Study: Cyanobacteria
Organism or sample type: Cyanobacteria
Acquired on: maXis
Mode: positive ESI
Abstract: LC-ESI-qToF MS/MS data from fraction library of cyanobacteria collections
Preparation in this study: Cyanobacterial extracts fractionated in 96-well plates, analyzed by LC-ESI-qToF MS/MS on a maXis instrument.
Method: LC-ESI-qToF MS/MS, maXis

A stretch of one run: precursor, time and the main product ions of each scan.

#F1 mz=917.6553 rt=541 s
strong (> 30 %) at m/z 158.959, 223.087, 288.923, 398.168, 533.257, 551.255, 552.266, 662.736, 677.337, 677.968.

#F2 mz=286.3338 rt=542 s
strong (> 30 %) at m/z 284.294.
medium (5–30 %) at m/z 47.034, 215.028, 220.932, 226.128, 269.302, 284.242.

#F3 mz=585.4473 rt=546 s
strong (> 30 %) at m/z 170.113, 216.929, 320.859, 344.226, 370.254, 387.268, 393.160, 427.274, 583.381, 583.593.

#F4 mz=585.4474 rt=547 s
strong (> 30 %) at m/z 185.175, 242.921, 363.223, 423.824, 523.797, 527.566, 582.351, 582.894, 583.357, 583.698.

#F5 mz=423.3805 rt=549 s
strong (> 30 %) at m/z 139.885, 149.965, 191.792, 288.917, 360.805, 372.229, 382.178, 386.176, 413.061, 421.229.

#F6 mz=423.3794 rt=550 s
strong (> 30 %) at m/z 195.119, 214.915, 218.919, 226.950, 229.155, 288.922, 344.267, 382.224, 387.099, 402.189.

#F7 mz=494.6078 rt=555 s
strong (> 30 %) at m/z 192.076, 194.925, 226.948, 271.324, 306.207, 310.138, 408.776, 465.379, 475.206, 492.539.

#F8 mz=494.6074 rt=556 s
strong (> 30 %) at m/z 226.951, 242.283, 283.169, 288.920, 312.870, 313.180, 381.301, 382.305, 424.901, 471.798.

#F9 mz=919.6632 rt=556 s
strong (> 30 %) at m/z 158.966, 287.944, 304.187, 435.260, 522.617, 551.264, 552.276, 579.249, 597.359, 917.581.

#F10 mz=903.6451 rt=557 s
strong (> 30 %) at m/z 503.240, 537.249, 538.261, 565.246, 581.281, 625.264, 626.270, 696.833, 885.537, 886.553.

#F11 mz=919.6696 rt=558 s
strong (> 30 %) at m/z 198.977, 419.247, 428.267, 430.903, 538.248, 551.263, 552.273, 607.249, 677.151, 917.573.

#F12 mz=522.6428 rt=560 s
strong (> 30 %) at m/z 127.147, 200.082, 226.952, 252.872, 401.175, 410.330, 519.331, 519.859, 520.572, 520.940.

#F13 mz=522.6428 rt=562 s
strong (> 30 %) at m/z 184.888, 197.240, 258.089, 273.100, 311.109, 311.186, 385.237, 388.848, 413.262, 443.168.

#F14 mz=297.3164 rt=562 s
strong (> 30 %) at m/z 256.262.
medium (5–30 %) at m/z 158.962, 168.215, 177.113, 178.188, 191.046, 226.946, 256.148, 257.258, 258.316.

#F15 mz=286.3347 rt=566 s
strong (> 30 %) at m/z 284.291.
medium (5–30 %) at m/z 48.063, 167.146, 177.991, 213.783, 220.931, 237.247, 258.136, 267.231, 268.297.

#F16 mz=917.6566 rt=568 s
strong (> 30 %) at m/z 226.952, 294.939, 308.167, 505.248, 551.267, 552.261, 591.251, 634.862, 639.272, 844.650.

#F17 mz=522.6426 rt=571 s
strong (> 30 %) at m/z 184.889, 226.945, 270.313, 311.288, 315.332, 320.864, 388.856, 459.111, 519.832, 520.582.

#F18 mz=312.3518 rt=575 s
strong (> 30 %) at m/z 176.069, 188.117, 202.097, 213.156, 242.841, 270.122, 270.281, 282.186, 310.131, 310.306.

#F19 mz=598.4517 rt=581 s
strong (> 30 %) at m/z 226.948, 281.223, 364.217, 400.226, 478.230, 502.791, 581.454, 587.897, 595.917, 596.414.

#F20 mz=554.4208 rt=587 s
strong (> 30 %) at m/z 210.113, 220.936, 265.082, 352.899, 420.911, 527.295, 551.330, 551.887, 552.345, 552.403.

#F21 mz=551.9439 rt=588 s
strong (> 30 %) at m/z 185.153, 186.882, 214.150, 232.138, 270.279, 274.183, 299.189, 369.240, 518.372, 534.572.

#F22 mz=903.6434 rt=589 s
strong (> 30 %) at m/z 226.950, 503.243, 537.248, 538.255, 539.259, 565.241, 566.246, 607.259, 625.265, 626.269.

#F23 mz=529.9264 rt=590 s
strong (> 30 %) at m/z 190.925, 226.949, 270.315, 298.165, 315.106, 462.332, 521.364, 527.395, 527.803, 528.393.

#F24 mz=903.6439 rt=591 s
strong (> 30 %) at m/z 537.249, 538.254, 539.257, 565.245, 581.276, 607.253, 625.264, 626.269.
medium (5–30 %) at m/z 503.242, 566.252.

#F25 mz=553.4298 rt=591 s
strong (> 30 %) at m/z 158.977, 235.131, 307.225, 359.248, 507.520, 539.998, 550.590, 550.623, 551.320, 551.620.

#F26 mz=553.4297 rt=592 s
strong (> 30 %) at m/z 173.156, 177.108, 254.285, 269.227, 362.933, 374.193, 543.397, 550.625, 551.498, 551.899.

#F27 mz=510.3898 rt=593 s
strong (> 30 %) at m/z 508.577.
medium (5–30 %) at m/z 144.070, 214.159, 232.129, 240.863, 288.918, 327.199, 333.187, 444.790, 507.335.

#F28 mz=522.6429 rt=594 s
strong (> 30 %) at m/z 184.884, 227.021, 233.121, 237.937, 252.871, 270.310, 299.303, 385.244, 413.298, 520.578.

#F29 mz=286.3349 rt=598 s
strong (> 30 %) at m/z 113.129, 119.878, 127.145, 191.112, 209.865, 220.931, 230.860, 240.271, 243.262, 284.294.

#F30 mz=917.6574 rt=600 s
strong (> 30 %) at m/z 226.947, 466.536, 551.264, 552.268, 579.269, 608.263, 621.273, 639.288, 640.283, 789.986.

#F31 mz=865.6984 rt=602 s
strong (> 30 %) at m/z 158.960, 226.951, 320.879, 349.187, 375.221, 524.826, 551.358, 566.880, 726.335, 731.816.

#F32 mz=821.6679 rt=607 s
strong (> 30 %) at m/z 146.122, 184.888, 226.955, 310.888, 427.243, 430.926, 552.841, 686.714, 786.028, 819.506.

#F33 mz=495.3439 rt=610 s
strong (> 30 %) at m/z 226.948, 362.921.
medium (5–30 %) at m/z 194.964, 254.289, 288.921, 378.820, 475.332, 490.203, 492.549, 493.546.

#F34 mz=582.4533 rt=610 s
strong (> 30 %) at m/z 106.947, 131.050, 294.941, 397.651, 493.544, 495.752, 547.836, 579.350, 579.929, 580.409.

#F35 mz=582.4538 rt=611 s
strong (> 30 %) at m/z 173.159, 242.926, 255.156, 262.926, 269.158, 362.923, 380.902, 447.902, 451.392, 580.927.

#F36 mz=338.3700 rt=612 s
strong (> 30 %) at m/z 107.083, 128.109, 135.125, 137.133, 153.184, 178.166, 227.222, 296.226, 303.304, 322.314.

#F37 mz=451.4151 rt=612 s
strong (> 30 %) at m/z 135.081, 211.885, 236.987, 297.371, 306.897, 326.210, 349.135, 374.443, 404.827, 449.103.

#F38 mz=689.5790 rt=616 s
strong (> 30 %) at m/z 121.101, 158.962, 226.950, 312.258, 347.797, 467.549, 488.872, 524.698, 609.379, 687.376.

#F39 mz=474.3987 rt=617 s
strong (> 30 %) at m/z 95.089, 158.976, 192.926, 200.956, 335.111, 336.928, 438.779, 471.330, 472.356, 472.473.

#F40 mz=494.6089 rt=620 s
strong (> 30 %) at m/z 226.951.
medium (5–30 %) at m/z 158.962, 184.891, 221.938, 342.124, 362.923, 413.812, 451.383, 454.784, 492.546.

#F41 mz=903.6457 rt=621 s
strong (> 30 %) at m/z 503.243, 537.248, 538.256, 565.245, 566.247, 625.265, 626.266.
medium (5–30 %) at m/z 539.258, 581.275, 607.254.

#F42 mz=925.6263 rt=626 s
strong (> 30 %) at m/z 226.951, 515.237, 521.253, 799.544, 800.553, 922.012, 923.020.
medium (5–30 %) at m/z 516.259, 571.231, 572.235.

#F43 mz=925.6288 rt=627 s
strong (> 30 %) at m/z 226.946, 498.198, 499.248, 515.242, 521.254, 522.255, 799.546, 800.552, 922.009, 923.010.

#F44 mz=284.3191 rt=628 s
strong (> 30 %) at m/z 141.161, 156.993, 170.970, 202.105, 217.079, 239.799, 261.899, 266.275, 273.788, 282.280.

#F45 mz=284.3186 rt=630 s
strong (> 30 %) at m/z 158.187, 158.967, 161.092, 181.157, 182.128, 190.983, 217.883, 261.887, 265.170, 269.260.

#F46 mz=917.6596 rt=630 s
strong (> 30 %) at m/z 158.961, 226.951, 551.268, 579.280, 591.281, 593.230, 607.258, 639.282, 640.273, 677.982.

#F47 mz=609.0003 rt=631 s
strong (> 30 %) at m/z 174.162, 185.132, 226.953, 256.232, 265.971, 269.874, 509.323, 541.900, 605.432, 606.892.

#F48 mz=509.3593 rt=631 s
strong (> 30 %) at m/z 177.108, 329.676, 347.197, 374.894, 391.929, 439.806, 442.874, 506.559, 507.254, 507.308.

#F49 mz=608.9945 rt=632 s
strong (> 30 %) at m/z 200.951, 226.946, 306.901, 336.932, 573.325, 576.269, 605.410, 605.890, 606.408, 607.377.

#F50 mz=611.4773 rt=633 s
strong (> 30 %) at m/z 129.985, 158.961, 198.898, 214.159, 329.105, 336.927, 600.954, 609.085, 609.395, 609.442.

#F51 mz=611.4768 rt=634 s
strong (> 30 %) at m/z 200.951, 225.151, 308.885, 336.931, 396.747, 576.386, 608.437, 608.924, 609.378, 609.445.

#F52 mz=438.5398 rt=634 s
strong (> 30 %) at m/z 173.916, 214.252, 223.098, 301.172, 313.159, 340.361, 352.669, 353.788, 371.157, 403.742.

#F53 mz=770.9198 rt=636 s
strong (> 30 %) at m/z 195.002, 226.949, 498.902.
medium (5–30 %) at m/z 362.925, 430.911, 494.557, 566.891, 575.509, 630.113, 634.880.

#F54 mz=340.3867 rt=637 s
strong (> 30 %) at m/z 167.976, 184.886, 204.962, 206.892, 255.038, 298.319, 300.910, 303.314, 317.783, 338.340.

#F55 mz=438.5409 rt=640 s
strong (> 30 %) at m/z 214.251, 242.287, 243.108, 277.180, 371.165, 387.753, 396.319, 406.719, 416.360, 434.746.

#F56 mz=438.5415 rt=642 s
strong (> 30 %) at m/z 94.986, 158.972, 196.213, 214.259, 226.943, 242.283, 270.332, 313.057, 350.341, 371.170.

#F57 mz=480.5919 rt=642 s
strong (> 30 %) at m/z 131.000, 228.231, 240.268, 242.280, 243.937, 258.268, 271.144, 423.820, 441.300, 477.417.

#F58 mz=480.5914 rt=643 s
strong (> 30 %) at m/z 106.949, 226.956, 229.273, 256.299, 303.928, 332.661, 387.777, 441.290, 442.299, 456.961.

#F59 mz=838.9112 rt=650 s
strong (> 30 %) at m/z 226.951, 566.885, 634.871.
medium (5–30 %) at m/z 158.965, 200.950, 294.931, 359.217, 430.905, 583.242, 679.609.

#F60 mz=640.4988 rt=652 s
strong (> 30 %) at m/z 214.159, 243.180, 362.923, 377.248, 537.263, 629.948, 632.563, 637.960, 638.471, 638.958.
